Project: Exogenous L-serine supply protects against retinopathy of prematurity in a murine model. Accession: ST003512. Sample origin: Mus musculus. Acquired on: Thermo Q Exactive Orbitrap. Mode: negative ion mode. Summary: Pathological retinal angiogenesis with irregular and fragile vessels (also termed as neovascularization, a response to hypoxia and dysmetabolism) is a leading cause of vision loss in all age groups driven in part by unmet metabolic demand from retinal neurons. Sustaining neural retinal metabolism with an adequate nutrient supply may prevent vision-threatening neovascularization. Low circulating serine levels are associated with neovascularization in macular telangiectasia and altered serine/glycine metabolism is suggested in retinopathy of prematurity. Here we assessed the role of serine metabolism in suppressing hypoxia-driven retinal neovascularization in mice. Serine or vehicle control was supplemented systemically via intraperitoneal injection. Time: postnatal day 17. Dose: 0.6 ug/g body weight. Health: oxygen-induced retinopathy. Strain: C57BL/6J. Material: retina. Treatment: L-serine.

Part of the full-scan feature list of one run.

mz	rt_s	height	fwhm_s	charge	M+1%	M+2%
187.1073	501	1.2e4	40	-	-	-
225.0537	502	8.1e4	18	1	8	-
300.0382	502	4.2e4	38	-	-	-
203.8330	502	2.3e4	26	-	-	-
159.0298	502	1.4e4	37	-	-	-
383.0453	502	1.3e4	16	-	-	-
132.8664	502	1.2e4	16	-	-	-
377.0466	503	8.5e4	12	1	9	-
160.0598	503	7.6e4	13	-	-	-
429.1529	503	6.9e4	12	1	27	-
259.1287	503	6.4e4	11	1	18	-
241.0371	503	3.5e4	16	-	-	-
407.1710	503	3.1e4	9	-	-	-
445.1269	503	2.8e4	12	-	-	-
334.0254	503	1.9e4	16	-	-	-
159.0912	503	1.8e4	14	-	-	-
121.0280	503	1.8e4	14	-	-	-
157.0756	503	1.2e4	17	-	-	-
289.0853	503	1.2e4	11	-	-	-
142.0647	505	6.4e4	14	-	-	-
204.0785	505	2.5e4	14	-	-	-
203.0296	506	2.8e4	13	-	-	-
216.0975	506	2.0e4	13	-	-	-
139.0056	506	1.5e4	36	-	-	-
124.0059	507	6.5e4	24	-	-	-
117.0192	507	1.9e4	8	-	-	-
337.0463	507	1.5e4	9	-	-	-
82.9597	508	1.8e4	14	-	-	-
195.0430	510	9.3e4	15	1	7	-
393.0896	511	7.4e4	10	1	10	9
586.0942	511	4.3e4	13	-	-	-
203.8675	511	2.9e4	17	-	-	-
355.0440	511	2.6e4	10	-	-	-
303.0015	511	1.8e4	15	-	-	-
136.0997	511	1.4e4	9	-	-	-
217.8345	511	1.4e4	44	-	-	-
187.0960	512	4.8e4	10	-	-	-
205.8657	512	3.0e4	17	-	-	-
284.9397	512	1.7e4	10	-	-	-
376.1124	512	1.6e4	9	-	-	-
224.8764	512	1.3e4	12	-	-	-
115.0023	514	7.7e4	15	-	-	-
153.0290	514	6.1e4	14	-	-	-
151.0376	514	1.8e4	13	-	-	-
133.0140	515	1.0e5	12	-	-	-
105.0180	515	8.9e4	9	-	-	-
172.0226	516	4.5e4	13	-	-	-
240.0534	516	3.9e4	11	-	-	-
109.9406	516	1.7e4	16	-	-	-
107.0551	516	1.4e4	44	-	-	-
139.9366	516	1.2e4	15	-	-	-
137.9391	518	9.2e4	15	-	-	-
322.0077	518	7.3e4	8	-	-	-
196.0270	518	3.6e4	24	-	-	-
216.8288	518	1.8e4	7	-	-	-
328.0215	518	1.6e4	7	-	-	-
100.0391	518	1.6e4	20	-	-	-
159.0759	518	1.5e4	13	-	-	-
184.9364	518	1.2e4	13	-	-	-
150.0739	518	1.2e4	12	-	-	-
212.8333	519	5.7e4	7	-	-	-
214.8314	519	5.4e4	7	-	-	-
221.7991	519	3.8e4	8	-	-	-
283.0672	519	3.3e4	11	-	-	-
94.9962	519	1.8e4	26	-	-	-
127.8959	520	6.7e4	11	-	-	-
335.0482	520	3.9e4	7	-	-	-
223.7971	520	3.9e4	7	-	-	-
225.7945	520	2.5e4	8	-	-	-
166.0118	520	2.2e4	8	-	-	-
206.0010	520	1.7e4	7	-	-	-
194.9044	520	1.3e4	43	-	-	-
207.9992	520	1.2e4	5	-	-	-
160.0614	522	1.7e4	24	-	-	-
168.0166	522	1.4e4	9	-	-	-
186.0173	522	1.2e4	7	-	-	-
259.0034	524	3.8e4	12	-	-	-
122.0710	524	2.2e4	10	-	-	-
222.0428	524	1.9e4	12	-	-	-
94.9624	524	1.6e4	33	-	-	-
137.0341	526	1.0e5	6	-	-	-
149.0440	526	8.0e4	11	-	-	-
226.0822	526	1.3e4	12	-	-	-
227.9984	527	6.6e4	22	-	-	-
173.8276	527	4.1e4	16	-	-	-
189.0389	527	2.4e4	8	-	-	-
228.0080	527	1.4e4	23	-	-	-
93.0445	529	4.8e4	10	-	-	-
112.9864	529	2.1e4	12	-	-	-
210.9815	529	2.1e4	20	-	-	-
111.0074	530	7.3e4	26	-	-	-
229.9954	530	2.2e4	23	-	-	-
344.0102	530	2.1e4	8	-	-	-
106.0198	531	2.5e4	22	-	-	-
204.0876	531	1.9e4	28	-	-	-
83.0126	531	1.3e4	27	-	-	-
114.0183	531	1.3e4	9	-	-	-
132.0288	533	6.5e4	9	-	-	-
75.0075	533	5.8e4	11	-	-	-
185.0110	533	2.8e4	8	-	-	-
